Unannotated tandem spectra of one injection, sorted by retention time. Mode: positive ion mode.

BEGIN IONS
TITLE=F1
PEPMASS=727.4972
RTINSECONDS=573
227.208 999
184.079 766
228.211 154
339.301 93
361.285 53
133.090 49
255.240 42
337.283 37
199.175 37
89.063 34
END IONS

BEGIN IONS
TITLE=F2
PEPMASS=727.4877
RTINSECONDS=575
227.207 999
184.079 565
228.211 154
339.301 88
255.240 50
133.091 49
337.285 48
199.175 44
361.285 37
183.180 36
END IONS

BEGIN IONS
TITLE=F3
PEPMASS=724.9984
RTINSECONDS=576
227.208 999
228.211 150
255.240 63
133.090 57
339.300 50
199.175 46
184.079 45
361.285 40
183.181 39
END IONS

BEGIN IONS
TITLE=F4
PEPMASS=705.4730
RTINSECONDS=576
227.208 999
228.211 171
184.079 169
339.300 151
133.090 54
255.239 51
199.176 43
340.302 41
183.180 36
END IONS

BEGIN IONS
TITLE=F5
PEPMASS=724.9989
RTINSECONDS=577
227.208 999
228.211 149
255.240 69
337.285 64
199.175 62
339.300 60
133.090 52
184.079 50
361.285 49
183.180 42
END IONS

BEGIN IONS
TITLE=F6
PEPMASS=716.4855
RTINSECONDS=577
227.207 999
184.079 486
228.211 161
255.240 71
199.175 59
183.180 45
133.090 40
END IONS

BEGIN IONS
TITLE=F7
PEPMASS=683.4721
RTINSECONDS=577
227.207 999
228.211 146
133.091 65
255.241 50
199.175 48
183.179 32
END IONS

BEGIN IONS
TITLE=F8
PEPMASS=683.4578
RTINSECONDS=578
227.208 999
683.448 956
228.211 165
133.091 59
255.240 57
199.175 45
183.180 37
89.063 36
END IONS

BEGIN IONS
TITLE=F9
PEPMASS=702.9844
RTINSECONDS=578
227.208 999
184.079 208
339.300 193
228.211 139
255.240 72
133.090 67
183.180 51
340.303 49
199.176 48
283.271 34
END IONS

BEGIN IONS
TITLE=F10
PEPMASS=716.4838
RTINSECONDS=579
227.208 999
184.079 798
228.211 158
255.240 120
199.176 79
185.083 68
283.271 67
171.144 52
183.184 36
133.090 35
END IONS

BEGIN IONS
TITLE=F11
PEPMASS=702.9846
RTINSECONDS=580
227.208 999
184.079 332
339.301 279
228.212 136
255.240 100
283.272 90
340.303 80
171.144 65
183.180 60
133.091 53
END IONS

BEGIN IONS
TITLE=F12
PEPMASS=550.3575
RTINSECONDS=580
550.357 999
171.144 120
255.242 96
227.206 87
199.177 55
256.243 33
255.209 20
200.182 16
228.212 15
172.146 13
END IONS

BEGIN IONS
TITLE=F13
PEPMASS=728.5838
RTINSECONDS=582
184.079 999
337.285 899
338.288 207
339.299 141
392.304 137
227.208 128
307.309 99
587.559 98
294.325 45
588.562 41
END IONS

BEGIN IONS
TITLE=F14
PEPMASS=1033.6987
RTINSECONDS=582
1033.698 999
227.208 90
199.176 72
228.212 32
255.241 27
1029.739 23
1030.749 21
200.179 19
171.144 17
256.244 12
END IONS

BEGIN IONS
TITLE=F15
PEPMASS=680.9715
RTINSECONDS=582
227.208 999
678.438 204
678.102 185
228.212 161
283.274 117
255.239 108
678.773 90
171.144 75
679.109 72
199.176 67
END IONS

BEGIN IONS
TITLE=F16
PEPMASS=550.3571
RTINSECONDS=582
550.358 999
227.208 807
199.175 521
171.141 210
255.237 143
228.212 95
200.177 78
END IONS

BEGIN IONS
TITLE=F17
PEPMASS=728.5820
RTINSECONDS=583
337.284 999
184.079 878
338.288 233
392.305 157
339.299 149
587.558 99
307.309 96
227.208 67
294.325 49
588.564 41
END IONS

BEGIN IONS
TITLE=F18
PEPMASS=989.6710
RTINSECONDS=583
989.669 999
227.208 69
199.175 64
228.211 32
200.179 28
985.719 18
986.723 15
255.239 6
987.721 5
END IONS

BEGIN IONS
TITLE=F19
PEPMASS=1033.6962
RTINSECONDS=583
1033.697 999
227.207 150
255.240 102
199.175 83
171.144 70
256.243 42
172.146 30
1029.681 19
1029.744 19
228.211 18
END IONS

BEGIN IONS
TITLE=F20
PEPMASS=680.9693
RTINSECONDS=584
227.207 999
678.436 816
678.103 767
678.771 651
255.237 285
679.106 241
283.269 221
228.213 179
171.141 104
679.443 92
END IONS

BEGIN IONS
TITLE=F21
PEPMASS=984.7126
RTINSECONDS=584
227.207 999
199.175 752
255.239 446
984.713 308
171.143 244
228.211 162
983.138 144
982.638 129
200.179 98
256.243 84
END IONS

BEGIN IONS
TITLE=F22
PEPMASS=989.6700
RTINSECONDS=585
989.670 999
255.240 71
227.208 53
171.143 50
256.243 33
199.175 29
985.717 17
172.147 16
986.718 15
228.210 15
END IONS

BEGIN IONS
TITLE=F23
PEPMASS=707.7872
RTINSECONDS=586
184.079 999
707.787 631
705.461 386
227.207 379
705.966 265
255.240 201
185.083 90
704.958 43
228.210 41
705.595 40
END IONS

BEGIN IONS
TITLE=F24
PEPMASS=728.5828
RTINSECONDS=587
337.284 999
184.079 544
338.287 265
392.305 164
339.298 126
307.308 101
587.559 99
294.324 51
588.562 44
263.246 41
END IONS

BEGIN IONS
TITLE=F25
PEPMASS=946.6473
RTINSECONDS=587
946.647 999
227.208 105
255.239 76
171.145 31
256.242 23
199.176 20
228.212 17
133.091 13
944.708 11
942.697 11
END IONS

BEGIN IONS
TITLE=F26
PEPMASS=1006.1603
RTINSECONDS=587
1006.159 999
255.240 449
227.208 417
1003.677 102
228.211 90
1003.178 81
256.243 75
1004.179 57
133.090 52
177.119 30
END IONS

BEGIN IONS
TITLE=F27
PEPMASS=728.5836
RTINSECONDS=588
337.285 999
184.079 530
338.288 244
392.305 152
339.299 132
307.309 102
587.560 97
588.563 50
294.326 49
263.246 43
END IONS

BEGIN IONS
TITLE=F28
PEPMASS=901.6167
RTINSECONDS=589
901.616 999
227.208 58
255.240 47
171.143 30
199.175 20
256.243 14
228.212 13
898.100 10
897.593 9
897.663 8
END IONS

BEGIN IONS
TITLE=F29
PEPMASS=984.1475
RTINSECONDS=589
984.146 999
255.240 416
227.208 415
256.244 77
981.664 76
228.212 69
199.175 65
981.165 64
133.090 53
982.169 44
END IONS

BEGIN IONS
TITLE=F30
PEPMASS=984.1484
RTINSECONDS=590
984.147 999
255.240 394
227.208 389
256.243 81
981.665 81
981.164 74
228.211 61
133.090 54
199.176 47
982.164 45
END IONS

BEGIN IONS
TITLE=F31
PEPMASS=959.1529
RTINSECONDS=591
255.240 999
227.208 982
256.244 201
959.152 199
133.090 162
228.211 162
283.272 72
177.117 69
89.064 59
199.176 57
END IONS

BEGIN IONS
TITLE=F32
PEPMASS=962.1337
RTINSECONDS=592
962.133 999
255.240 344
227.208 318
959.650 70
959.149 65
256.244 59
228.211 46
133.091 42
960.153 35
283.273 30
END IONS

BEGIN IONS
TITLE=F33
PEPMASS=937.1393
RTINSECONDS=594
255.240 999
227.208 943
256.244 203
937.139 178
228.212 140
199.176 127
133.091 121
283.273 110
525.305 62
171.145 62
END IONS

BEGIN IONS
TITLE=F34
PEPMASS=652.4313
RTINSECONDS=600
652.431 999
227.208 376
228.213 67
255.241 63
199.176 52
283.271 13
200.179 11
END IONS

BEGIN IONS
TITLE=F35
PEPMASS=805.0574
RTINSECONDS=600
255.241 999
227.208 958
184.080 532
256.244 194
228.212 156
133.090 97
199.176 66
283.273 63
177.117 52
183.180 44
END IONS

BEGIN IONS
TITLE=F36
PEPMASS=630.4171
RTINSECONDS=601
630.417 999
227.209 317
228.212 59
199.177 38
255.241 29
183.181 10
END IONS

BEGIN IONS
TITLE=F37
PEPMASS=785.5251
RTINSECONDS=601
785.522 999
184.080 325
255.240 278
227.208 275
256.244 55
228.211 46
603.557 43
782.595 40
783.601 26
133.090 24
END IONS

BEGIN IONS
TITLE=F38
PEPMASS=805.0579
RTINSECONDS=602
255.241 999
227.208 869
184.080 559
256.244 174
228.212 147
283.274 96
133.090 91
199.176 73
89.064 47
171.144 42
END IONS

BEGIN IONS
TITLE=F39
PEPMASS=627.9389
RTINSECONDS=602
227.208 999
199.175 173
255.240 147
228.212 140
283.277 43
183.183 35
END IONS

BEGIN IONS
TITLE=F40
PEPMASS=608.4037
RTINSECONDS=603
608.404 999
227.209 287
228.211 42
199.177 19
255.240 19
183.181 10
END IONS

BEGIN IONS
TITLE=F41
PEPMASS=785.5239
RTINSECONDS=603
785.522 999
184.080 417
255.241 221
227.208 216
782.597 66
256.245 47
603.556 40
783.598 39
228.212 33
146.987 30
END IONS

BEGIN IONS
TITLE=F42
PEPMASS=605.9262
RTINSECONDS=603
227.208 999
228.213 162
255.242 160
199.176 129
END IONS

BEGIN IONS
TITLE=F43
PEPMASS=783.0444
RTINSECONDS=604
184.080 999
255.241 423
227.208 413
146.987 83
256.244 78
228.212 65
185.084 62
723.519 59
599.521 50
283.273 46
END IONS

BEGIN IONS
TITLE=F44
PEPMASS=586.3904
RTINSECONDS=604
586.390 999
227.209 245
228.212 40
255.240 8
199.174 7
END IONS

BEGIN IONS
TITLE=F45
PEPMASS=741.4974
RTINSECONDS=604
184.080 999
741.495 461
255.241 118
227.208 114
185.084 47
END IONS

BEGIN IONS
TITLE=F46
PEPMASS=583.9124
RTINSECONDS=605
227.209 999
228.213 171
255.241 94
199.177 88
END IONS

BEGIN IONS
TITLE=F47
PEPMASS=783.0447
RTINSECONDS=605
184.080 999
255.241 216
227.209 194
146.987 99
723.521 75
599.523 61
185.083 53
311.304 42
577.540 40
724.522 36
END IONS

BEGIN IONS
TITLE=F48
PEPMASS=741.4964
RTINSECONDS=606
184.080 999
741.495 492
255.241 109
227.209 102
185.083 44
END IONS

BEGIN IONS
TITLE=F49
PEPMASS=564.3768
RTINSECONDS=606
564.376 999
227.208 157
228.213 28
255.242 7
199.177 6
183.181 6
END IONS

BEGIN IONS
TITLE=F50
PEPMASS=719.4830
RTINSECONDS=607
719.481 999
255.241 219
227.209 211
184.080 87
256.244 38
228.212 34
283.274 20
133.092 20
183.182 15
199.177 15
END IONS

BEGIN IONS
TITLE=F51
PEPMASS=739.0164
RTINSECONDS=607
184.080 999
255.241 248
227.208 212
185.083 55
256.243 44
228.212 37
END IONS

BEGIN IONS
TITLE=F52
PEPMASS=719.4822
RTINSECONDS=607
719.481 999
255.241 190
227.208 176
184.080 83
256.244 34
228.211 28
199.176 18
283.272 18
133.090 16
211.213 11
END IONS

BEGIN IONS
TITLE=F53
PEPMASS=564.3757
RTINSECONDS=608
564.375 999
227.210 325
199.177 45
255.244 43
228.213 39
171.144 27
282.293 19
109.105 16
183.183 14
283.271 11
END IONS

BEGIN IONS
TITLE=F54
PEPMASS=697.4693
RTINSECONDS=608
697.467 999
227.209 254
255.241 220
337.285 102
228.213 43
256.245 39
283.274 29
133.091 24
199.177 19
338.291 19
END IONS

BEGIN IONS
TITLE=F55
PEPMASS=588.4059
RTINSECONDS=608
588.405 999
586.389 555
586.892 358
227.208 311
228.213 48
199.177 42
255.241 27
END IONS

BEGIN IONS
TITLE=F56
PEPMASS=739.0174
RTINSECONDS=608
184.079 999
227.208 124
255.241 112
185.083 55
311.306 33
END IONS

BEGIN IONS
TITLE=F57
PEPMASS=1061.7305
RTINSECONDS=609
1061.731 999
227.208 141
228.211 63
255.240 22
1057.782 19
1058.784 17
199.175 17
229.214 8
256.243 7
283.273 7
END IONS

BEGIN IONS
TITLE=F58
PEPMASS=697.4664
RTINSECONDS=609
697.465 999
255.240 203
227.207 194
337.285 78
228.211 31
256.245 30
283.271 29
133.090 22
311.302 21
171.142 18
END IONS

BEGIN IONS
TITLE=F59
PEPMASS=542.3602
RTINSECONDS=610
542.358 999
227.208 332
283.272 92
199.178 55
539.331 43
539.846 40
184.080 39
END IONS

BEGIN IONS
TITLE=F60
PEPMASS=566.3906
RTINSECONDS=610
566.389 999
227.207 217
564.375 198
564.873 113
228.210 30
199.178 13
255.241 10
282.289 7
END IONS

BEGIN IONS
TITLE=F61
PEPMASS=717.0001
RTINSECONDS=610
227.208 999
255.239 937
184.079 914
311.303 252
283.273 246
228.210 195
256.243 171
171.144 163
133.091 152
199.174 88
END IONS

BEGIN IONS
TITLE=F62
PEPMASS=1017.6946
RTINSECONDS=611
1017.696 999
227.206 113
228.210 48
1013.743 15
1014.746 13
255.238 13
229.211 7
199.174 6
END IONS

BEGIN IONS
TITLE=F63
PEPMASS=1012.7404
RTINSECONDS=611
227.206 999
1012.741 163
228.210 139
255.237 132
199.174 97
END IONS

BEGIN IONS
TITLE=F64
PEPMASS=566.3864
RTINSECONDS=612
564.370 999
564.870 700
566.386 329
227.205 84
171.143 45
282.287 40
283.262 36
END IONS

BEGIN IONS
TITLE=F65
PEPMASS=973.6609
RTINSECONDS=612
973.662 999
227.204 90
228.208 40
969.711 12
970.709 11
255.236 9
229.211 6
199.173 5
END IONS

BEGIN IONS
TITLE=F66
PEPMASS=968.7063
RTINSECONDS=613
227.205 999
968.706 151
228.207 143
255.236 71
199.173 66
END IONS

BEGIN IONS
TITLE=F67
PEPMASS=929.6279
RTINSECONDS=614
929.628 999
227.203 99
228.207 35
171.139 22
199.172 16
255.236 13
184.074 12
283.267 8
928.111 7
925.670 7
END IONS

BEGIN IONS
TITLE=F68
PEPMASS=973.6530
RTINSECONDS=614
973.655 999
227.203 336
255.234 150
283.266 142
228.206 76
133.088 37
256.238 36
199.171 35
284.267 31
171.139 30
END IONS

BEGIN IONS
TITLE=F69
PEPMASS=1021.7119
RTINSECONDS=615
1021.712 999
1020.154 675
1019.654 633
227.203 268
1018.684 190
1017.680 167
255.235 99
283.266 96
228.205 96
284.270 30
END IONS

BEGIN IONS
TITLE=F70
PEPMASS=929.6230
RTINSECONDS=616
929.623 999
227.201 117
255.233 55
228.204 36
171.139 32
283.264 29
199.171 25
184.074 24
760.589 13
256.237 11
END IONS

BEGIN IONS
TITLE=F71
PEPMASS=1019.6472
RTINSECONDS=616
1019.648 999
1017.675 874
227.202 320
283.265 287
255.233 252
1017.166 77
228.204 61
284.268 60
256.236 43
133.087 43
END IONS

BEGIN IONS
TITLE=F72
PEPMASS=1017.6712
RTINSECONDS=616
1017.674 999
227.202 539
283.264 419
255.233 330
228.206 138
133.086 93
284.268 88
256.235 64
177.113 44
932.094 41
END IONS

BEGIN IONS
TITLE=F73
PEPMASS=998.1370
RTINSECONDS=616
998.135 999
227.201 291
283.264 247
255.233 230
995.655 89
284.267 58
995.155 55
228.205 50
996.146 44
256.236 43
END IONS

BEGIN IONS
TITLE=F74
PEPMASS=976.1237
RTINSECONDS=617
227.201 999
976.122 840
973.647 299
255.233 223
283.264 188
228.204 161
972.725 131
973.725 73
199.170 48
133.086 45
END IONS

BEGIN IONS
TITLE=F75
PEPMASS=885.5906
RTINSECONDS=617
885.592 999
227.201 90
171.138 45
199.170 35
305.981 35
255.233 35
228.204 29
283.263 22
882.494 15
883.494 11
END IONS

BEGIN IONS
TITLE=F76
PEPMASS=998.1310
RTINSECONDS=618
998.130 999
283.263 252
227.201 252
255.232 179
995.649 72
284.266 57
996.150 48
995.148 47
228.204 41
133.086 36
END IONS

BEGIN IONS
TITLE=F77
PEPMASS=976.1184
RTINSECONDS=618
976.117 999
973.644 463
227.201 290
283.263 227
255.231 205
973.135 47
284.266 47
228.204 46
974.132 43
133.087 42
END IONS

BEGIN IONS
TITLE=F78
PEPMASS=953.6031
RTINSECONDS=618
953.602 999
227.201 277
283.263 263
255.232 233
951.624 60
284.265 56
951.120 53
256.236 50
133.086 44
228.204 41
END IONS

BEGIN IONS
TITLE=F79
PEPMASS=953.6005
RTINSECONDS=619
953.600 999
283.263 239
227.201 230
255.232 200
284.266 52
951.624 52
951.124 51
133.086 50
256.234 44
228.204 43
END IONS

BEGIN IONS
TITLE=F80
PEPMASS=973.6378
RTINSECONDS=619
283.263 999
227.200 904
973.641 712
255.232 649
284.267 178
133.086 175
228.204 173
256.235 106
171.138 75
177.112 73
END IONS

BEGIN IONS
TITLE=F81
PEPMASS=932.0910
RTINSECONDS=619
932.090 999
227.200 522
255.232 216
283.263 194
929.614 185
228.204 84
928.692 52
199.170 48
256.235 42
284.267 41
END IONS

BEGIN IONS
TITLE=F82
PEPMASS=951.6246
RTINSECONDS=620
283.263 999
227.200 865
255.231 750
951.622 191
284.266 185
133.086 172
228.204 157
256.234 131
177.112 73
89.060 53
END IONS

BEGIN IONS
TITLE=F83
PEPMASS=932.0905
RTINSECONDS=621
932.090 999
929.616 243
227.201 230
283.263 217
255.232 187
284.267 46
228.203 37
256.235 32
133.086 32
929.110 24
END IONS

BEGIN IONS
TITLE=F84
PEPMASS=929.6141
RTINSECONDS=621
227.201 999
283.263 984
929.617 853
255.232 827
284.267 191
133.086 153
228.204 148
256.236 147
177.113 81
184.074 63
END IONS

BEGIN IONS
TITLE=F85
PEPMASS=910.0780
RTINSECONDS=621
910.077 999
227.200 214
283.263 211
255.232 188
284.267 41
256.236 40
228.204 36
907.594 35
908.572 35
133.086 31
END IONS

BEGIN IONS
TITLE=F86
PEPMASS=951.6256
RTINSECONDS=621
283.263 999
227.201 951
255.232 642
284.266 235
133.086 187
951.623 186
228.204 150
256.235 126
865.550 78
177.112 77
END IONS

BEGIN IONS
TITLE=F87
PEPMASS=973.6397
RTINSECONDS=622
283.263 999
227.201 975
255.232 516
973.642 366
887.562 275
888.065 251
284.266 198
133.085 196
888.567 179
199.170 172
END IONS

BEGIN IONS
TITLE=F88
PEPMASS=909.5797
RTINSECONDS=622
909.578 999
283.264 215
227.201 202
255.232 175
284.267 44
228.205 32
133.086 32
256.235 30
907.594 28
907.104 27
END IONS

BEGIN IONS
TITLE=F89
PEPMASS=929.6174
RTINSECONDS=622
283.264 999
227.201 899
255.233 618
929.617 244
284.267 224
133.087 140
228.204 140
256.237 120
199.170 72
184.074 69
END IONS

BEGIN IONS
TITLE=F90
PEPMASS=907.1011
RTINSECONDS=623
283.264 999
227.202 925
255.232 716
284.268 174
133.087 150
907.099 130
228.205 129
256.236 118
177.113 72
481.264 59
END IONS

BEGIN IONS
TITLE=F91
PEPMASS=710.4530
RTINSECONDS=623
710.453 999
255.233 228
227.201 228
184.074 72
228.204 39
256.237 30
283.264 27
707.465 21
707.976 16
199.172 15
END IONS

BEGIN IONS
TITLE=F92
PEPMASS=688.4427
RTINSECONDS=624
688.442 999
255.234 202
227.202 200
228.206 34
256.237 31
686.468 9
183.177 8
99.045 6
END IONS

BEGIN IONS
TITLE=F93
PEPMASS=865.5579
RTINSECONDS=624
865.556 999
283.266 200
227.202 199
255.234 166
284.269 40
256.236 31
228.206 29
133.087 25
863.574 17
863.544 15
END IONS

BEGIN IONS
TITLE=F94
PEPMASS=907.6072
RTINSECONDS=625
283.265 999
227.203 947
255.234 616
284.268 172
133.087 146
228.205 131
311.297 111
907.605 110
256.238 102
199.171 101
END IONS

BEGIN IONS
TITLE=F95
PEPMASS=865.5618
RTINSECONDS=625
865.561 999
283.267 205
227.204 183
255.235 147
284.270 41
228.207 32
256.238 28
133.087 23
863.579 17
863.083 13
END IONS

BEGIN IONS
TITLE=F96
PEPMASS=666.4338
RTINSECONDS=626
666.433 999
255.235 167
227.203 153
256.238 34
228.207 26
283.268 8
663.443 5
95.087 5
END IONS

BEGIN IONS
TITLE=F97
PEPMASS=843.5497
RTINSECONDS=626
843.548 999
283.267 210
227.203 209
255.235 174
284.270 44
184.075 43
228.207 39
256.239 32
133.088 26
841.568 25
END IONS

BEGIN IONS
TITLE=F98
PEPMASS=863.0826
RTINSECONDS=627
283.267 999
227.203 979
255.235 681
284.270 216
228.207 157
133.088 136
256.239 123
311.299 79
863.080 72
199.172 71
END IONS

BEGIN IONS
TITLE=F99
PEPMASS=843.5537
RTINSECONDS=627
843.553 999
283.268 186
227.205 174
255.237 126
284.272 40
184.077 36
256.241 29
228.208 24
133.089 19
841.571 13
END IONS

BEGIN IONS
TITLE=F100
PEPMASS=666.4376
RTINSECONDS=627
666.437 999
227.205 179
255.237 179
283.269 76
199.174 53
228.210 40
256.243 23
663.450 16
284.272 14
311.297 13
END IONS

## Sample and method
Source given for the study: food metagenome
Acquired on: maXis
Run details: material: pork product; treatment: cooked; method: C18 RP-UHPLC, positive polarity, Bruker maXis Impact; extract: ethanol
Data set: GFOP - Food - Plate5 meat
